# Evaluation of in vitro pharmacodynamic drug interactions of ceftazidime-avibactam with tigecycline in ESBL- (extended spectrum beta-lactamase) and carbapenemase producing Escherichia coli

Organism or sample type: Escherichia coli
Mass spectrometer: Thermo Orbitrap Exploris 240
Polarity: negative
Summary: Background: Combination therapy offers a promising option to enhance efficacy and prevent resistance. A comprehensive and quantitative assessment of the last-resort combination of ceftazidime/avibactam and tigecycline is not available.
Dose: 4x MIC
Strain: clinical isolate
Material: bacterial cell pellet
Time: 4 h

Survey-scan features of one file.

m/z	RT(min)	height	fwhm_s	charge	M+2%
472.004	8.98	2.5e5	6	-	-
252.047	8.98	1.8e5	4	-	-
141.041	8.99	1.2e6	8	-	-
420.060	8.99	9.2e5	4	-	-
338.057	8.99	5.5e5	6	-	-
502.063	8.99	5.3e5	6	-	-
580.059	8.99	2.6e5	4	-	-
748.071	8.99	2.5e5	4	-	-
574.994	8.99	2.3e5	12	-	-
469.172	8.99	1.7e5	6	-	-
99.006	8.99	1.7e5	4	-	-
147.947	8.99	1.6e5	2	-	-
61.018	9.00	1.9e6	11	-	-
92.048	9.00	1.0e6	8	-	-
584.066	9.00	4.4e5	5	-	-
666.069	9.00	4.0e5	5	-	-
256.054	9.00	3.3e5	5	-	-
731.012	9.00	2.3e5	15	-	-
509.022	9.00	2.1e5	11	-	-
82.003	9.00	1.6e5	4	-	-
61.988	9.01	1.2e6	7	-	-
194.989	9.01	8.8e4	7	-	-
334.050	9.02	2.9e5	4	-	-
225.995	9.02	1.4e5	6	-	-
282.976	9.02	1.3e5	8	-	-
88.040	9.03	4.6e5	11	-	-
196.994	9.03	4.6e5	7	-	-
143.024	9.03	1.1e5	6	-	-
390.001	9.04	2.7e5	15	-	-
470.988	9.04	1.1e5	9	-	-
282.252	9.04	1.1e5	102	-	-
403.001	9.05	5.8e5	15	1	-
554.007	9.05	1.3e5	4	-	-
821.002	9.05	1.2e5	8	-	-
634.993	9.05	7.7e4	7	-	-
241.081	9.06	6.9e5	5	-	-
320.997	9.06	3.7e5	15	-	-
345.016	9.06	2.7e5	14	-	-
323.084	9.06	2.2e5	8	-	-
405.087	9.06	2.0e5	6	-	-
486.979	9.06	8.7e4	4	-	-
569.093	9.06	8.4e4	6	-	-
389.292	9.06	7.8e4	14	-	-
61.988	9.07	1.6e6	4	-	-
159.078	9.07	9.8e5	5	1	-
244.055	9.07	2.0e5	4	-	-
121.089	9.07	1.3e5	2	-	-
487.090	9.07	1.2e5	4	-	-
307.998	9.07	1.0e5	9	-	-
850.525	9.07	9.1e4	5	-	-
381.010	9.08	1.2e5	13	-	-
136.863	9.08	1.1e5	3	-	-
170.092	9.08	9.1e4	102	-	-
127.005	9.08	8.8e4	8	-	-
375.179	9.08	8.8e4	14	-	-
545.016	9.08	8.5e4	9	-	-
156.912	9.09	2.3e5	15	-	-
263.013	9.09	1.3e5	6	-	-
158.910	9.09	1.2e5	6	-	-
85.030	9.10	1.2e5	6	-	-
112.923	9.10	8.9e4	12	-	-
61.988	9.12	1.8e6	4	-	-
122.065	9.12	4.2e5	2	-	-
119.017	9.13	6.8e5	24	-	-
299.006	9.13	1.5e5	19	-	-
266.074	9.13	1.2e5	10	-	-
284.268	9.13	7.6e4	9	-	-
61.018	9.14	2.2e6	4	-	-
141.039	9.14	4.5e5	3	-	-
221.155	9.14	1.3e5	11	-	-
253.145	9.14	1.1e5	6	-	-
297.244	9.14	8.4e4	102	-	-
688.492	9.16	3.7e5	8	1	-
585.343	9.16	2.4e5	17	1	-
714.508	9.16	1.6e5	7	1	-
728.523	9.16	1.1e5	6	1	-
719.486	9.16	7.9e4	6	-	-
61.988	9.17	2.3e6	3	-	-
702.508	9.17	5.6e5	7	1	11
140.994	9.17	3.5e5	4	-	-
716.524	9.17	2.3e5	8	1	-
662.477	9.17	2.2e5	9	1	-
121.030	9.17	1.2e5	22	-	-
674.476	9.17	7.7e4	4	-	-
388.075	9.17	7.5e4	5	-	-
307.068	9.18	3.8e5	4	-	-
141.040	9.18	3.3e5	8	-	-
286.071	9.18	2.6e5	9	-	-
222.030	9.18	2.3e5	8	-	-
352.214	9.18	2.1e5	14	-	-
367.089	9.18	1.9e5	5	-	-
234.976	9.18	1.4e5	105	-	-
251.060	9.18	1.4e5	19	-	-
258.182	9.18	1.3e5	9	-	-
121.061	9.18	1.1e5	13	-	-
303.034	9.18	1.1e5	6	-	-
235.122	9.18	1.0e5	8	-	-
453.126	9.18	9.8e4	6	-	-
361.056	9.18	9.5e4	4	-	-
179.038	9.19	4.9e5	22	1	7
141.014	9.19	4.6e5	6	-	-
85.030	9.19	4.6e5	6	-	-
368.074	9.19	2.7e5	8	-	-
450.077	9.19	2.2e5	8	1	-
240.970	9.19	1.1e5	66	-	-
493.085	9.19	8.1e4	4	-	-
122.065	9.20	1.9e6	9	-	-
323.045	9.20	2.5e5	8	-	-
532.080	9.20	1.2e5	8	-	-
203.064	9.20	1.1e5	9	-	-
436.062	9.20	7.9e4	7	-	-
204.068	9.21	1.6e6	9	1	-
73.030	9.22	3.5e5	25	-	-
190.052	9.22	2.3e5	11	-	-
267.118	9.22	1.8e5	8	-	-
207.042	9.25	8.4e5	15	-	-
76.032	9.25	1.2e5	12	-	-
242.967	9.25	7.6e4	35	-	-
61.018	9.26	2.1e6	2	-	-
223.027	9.26	1.0e5	6	-	-
123.902	9.28	8.2e5	6	-	-
235.974	9.28	1.4e5	208	-	-
89.025	9.29	5.1e5	18	-	-
83.025	9.29	5.1e5	14	-	-
85.030	9.29	1.3e5	6	-	-
61.018	9.31	2.1e6	11	-	-
125.900	9.31	3.2e5	29	-	-
129.976	9.31	1.6e5	16	-	-
61.018	9.33	1.9e6	4	-	-
125.899	9.33	2.2e5	32	-	-
141.040	9.35	1.5e5	4	-	-
127.897	9.35	1.3e5	173	-	-
203.023	9.35	1.1e5	150	-	-
61.018	9.36	2.0e6	3	-	-
156.991	9.36	6.7e5	19	-	-
123.902	9.37	7.9e5	9	-	-
61.018	9.38	2.0e6	2	-	-
73.030	9.38	3.6e5	10	-	-
140.995	9.38	1.3e5	4	-	-
83.025	9.39	5.8e5	7	-	-
143.992	9.39	3.0e5	7	-	-
106.041	9.39	1.4e5	2	-	-
86.000	9.39	9.8e4	75	-	-
89.025	9.43	4.9e5	5	-	-
61.018	9.44	2.0e6	4	-	-
65.015	9.44	1.5e5	66	-	-
202.026	9.44	9.2e4	143	-	-
136.863	9.45	3.8e5	14	-	-
141.040	9.46	1.1e5	4	-	-
61.018	9.49	2.0e6	6	-	-
136.863	9.50	4.3e5	3	-	-
134.866	9.50	3.8e5	122	-	-
201.026	9.51	7.5e5	177	-	-
141.040	9.51	9.5e4	11	-	-
179.038	9.52	1.4e5	31	-	-
648.339	9.53	7.5e4	26	-	-
61.018	9.54	1.9e6	3	-	-
132.868	9.54	1.6e6	19	-	-
73.030	9.54	3.4e5	4	-	-
123.902	9.55	7.3e5	7	-	-
119.947	9.55	2.0e5	16	-	-
134.865	9.56	8.0e5	119	-	-
140.994	9.56	9.1e4	14	-	-
136.863	9.57	4.4e5	9	-	-
73.030	9.57	3.5e5	11	-	-
61.018	9.58	2.0e6	3	-	-
156.991	9.58	7.4e5	9	-	-
344.041	9.60	8.7e4	5	-	-
61.018	9.62	1.9e6	3	-	-
123.902	9.62	7.6e5	6	-	-
187.098	9.62	1.6e5	9	-	-
180.924	9.63	4.8e5	46	-	-
89.025	9.64	5.2e5	13	-	-
127.001	9.65	1.4e6	6	-	-
116.929	9.68	2.1e5	12	-	-
217.003	9.69	4.7e5	293	-	-
119.947	9.69	1.9e5	40	-	-
125.900	9.71	2.8e5	46	-	-
138.860	9.71	8.8e4	80	-	-
61.018	9.72	2.0e6	8	-	-
136.863	9.73	4.3e5	8	-	-
116.929	9.74	3.1e5	4	-	-
156.991	9.75	6.4e5	6	-	-
158.940	9.75	4.1e5	4	1	-
123.902	9.76	7.3e5	9	-	-
61.018	9.77	1.9e6	2	-	-
158.939	9.77	4.5e5	14	1	-
455.098	9.78	8.5e4	8	1	-
237.953	9.78	7.8e4	25	-	-
89.025	9.79	4.8e5	5	-	-
73.030	9.79	3.5e5	6	-	-
116.929	9.80	4.2e5	16	-	-
77.029	9.81	7.6e5	8	-	-
159.032	9.81	1.2e5	6	-	-
74.025	9.81	8.9e4	9	-	-
89.025	9.82	4.8e5	6	-	-
142.020	9.82	4.5e5	11	-	-
314.931	9.82	8.6e4	9	-	-
127.001	9.83	1.1e6	41	-	-
156.991	9.83	6.3e5	11	-	-
